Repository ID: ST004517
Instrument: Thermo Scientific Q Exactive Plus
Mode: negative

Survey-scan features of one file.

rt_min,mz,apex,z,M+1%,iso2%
0.11,88.9881,6.3e5,-,-,-
0.18,88.9881,5.8e5,-,-,-
0.20,88.9881,5.9e5,-,-,-
0.21,87.0088,1.6e5,-,-,-
0.32,88.9881,5.6e5,-,-,-
0.38,96.9601,1.1e5,-,-,-
0.41,116.9286,5.4e5,-,-,-
0.44,112.9856,4.7e5,-,-,-
0.45,88.9881,6.3e5,-,-,-
0.46,121.0295,1.7e5,-,-,-
0.46,96.9601,1.0e5,-,-,-
0.52,96.9601,1.2e5,-,-,-
0.53,116.9286,5.3e5,-,-,-
0.58,96.9601,1.0e5,-,-,-
0.59,96.9696,1.9e5,-,-,-
0.62,88.9881,6.3e5,-,-,-
0.62,192.9590,2.1e5,-,-,-
0.63,275.9060,2.2e5,-,-,-
0.64,304.9088,1.6e5,-,-,-
0.64,389.8870,1.3e5,-,-,-
0.64,148.9497,1.2e5,-,-,-
0.64,404.9302,1.0e5,-,-,-
0.66,844.9097,9.0e5,1,84,47
0.66,731.3802,5.6e5,1,56,-
0.66,131.9845,5.5e5,1,10,-
0.66,958.8789,4.8e5,1,84,76
0.66,902.9026,3.6e5,2,68,-
0.66,842.9096,3.3e5,-,-,-
0.66,558.9102,3.2e5,-,-,-
0.66,672.3909,2.7e5,-,-,-
0.66,844.4097,2.6e5,-,-,-
0.66,560.9087,2.6e5,1,40,-
0.66,700.8842,2.4e5,-,-,-
0.66,1016.8716,2.2e5,2,70,-
0.66,403.9298,2.2e5,-,-,-
0.66,901.4032,2.1e5,-,-,-
0.66,262.9302,2.1e5,-,-,-
0.66,426.9185,1.9e5,-,-,-
0.66,958.3792,1.8e5,-,-,-
0.66,540.8989,1.8e5,1,51,109
0.66,772.8939,1.5e5,-,-,-
0.66,428.9160,1.4e5,-,-,-
0.66,931.8989,1.4e5,-,-,-
0.66,930.8986,1.3e5,-,-,-
0.66,831.3865,1.2e5,-,-,-
0.66,264.9277,1.1e5,-,-,-
0.66,830.3864,1.1e5,-,-,-
0.66,814.8873,9.8e4,-,-,-
0.66,1035.8635,8.4e4,-,-,-
0.67,588.9036,1.1e6,1,56,35
0.67,728.8803,1.1e6,-,-,-
0.67,587.9062,9.8e5,-,-,-
0.67,358.9445,7.6e5,-,-,-
0.67,843.9103,6.4e5,-,-,-
0.67,115.9894,5.8e5,1,9,-
0.67,672.8904,5.1e5,2,92,-
0.67,845.4093,4.5e5,1,66,22
0.67,312.9032,4.5e5,-,-,-
0.67,901.9036,3.9e5,-,-,-
0.67,630.8773,3.6e5,1,54,62
0.67,360.9413,3.5e5,1,25,-
0.67,729.3807,3.5e5,-,-,-
0.67,359.9457,3.5e5,-,-,-
0.67,314.9002,3.3e5,-,-,-
0.67,957.8791,3.3e5,-,-,-
0.67,746.8566,3.2e5,1,48,-
0.67,795.8816,3.0e5,-,-,-
0.67,102.9887,3.0e5,-,-,-
0.67,86.9937,2.8e5,-,-,-
0.67,702.8836,2.7e5,1,54,51
0.67,744.8578,2.6e5,1,59,-
0.67,680.8788,2.6e5,-,-,-
0.67,1073.8410,2.5e5,1,66,-
0.67,959.3778,2.3e5,2,180,-
0.67,739.3696,2.2e5,-,-,-
0.67,852.8978,2.2e5,-,-,-
0.67,786.3942,2.2e5,2,152,-
0.67,701.8867,2.2e5,-,-,-
0.67,738.3694,2.0e5,-,-,-
0.67,602.8820,2.0e5,-,-,-
0.67,559.9110,2.0e5,-,-,-
0.67,816.8894,2.0e5,1,58,-
0.67,156.9630,1.9e5,-,-,-
0.67,146.9612,1.8e5,-,-,-
0.67,616.3993,1.8e5,-,-,-
0.67,860.8870,1.8e5,-,-,-
0.67,488.9024,1.6e5,-,-,-
0.67,843.4102,1.5e5,-,-,-
0.67,956.8783,1.5e5,-,-,-
0.67,274.9411,1.5e5,-,-,-
0.67,198.9228,1.5e5,-,-,-
0.67,774.3960,1.5e5,-,-,-
0.67,932.8951,1.3e5,-,-,-
0.67,601.9021,1.2e5,-,-,-
0.67,716.3830,1.2e5,-,-,-
0.67,311.9700,1.2e5,-,-,-
0.67,203.0049,1.0e5,-,-,-
0.67,427.9201,1.0e5,-,-,-
0.67,162.9805,9.9e4,-,-,-
0.68,175.9687,7.4e5,1,10,-
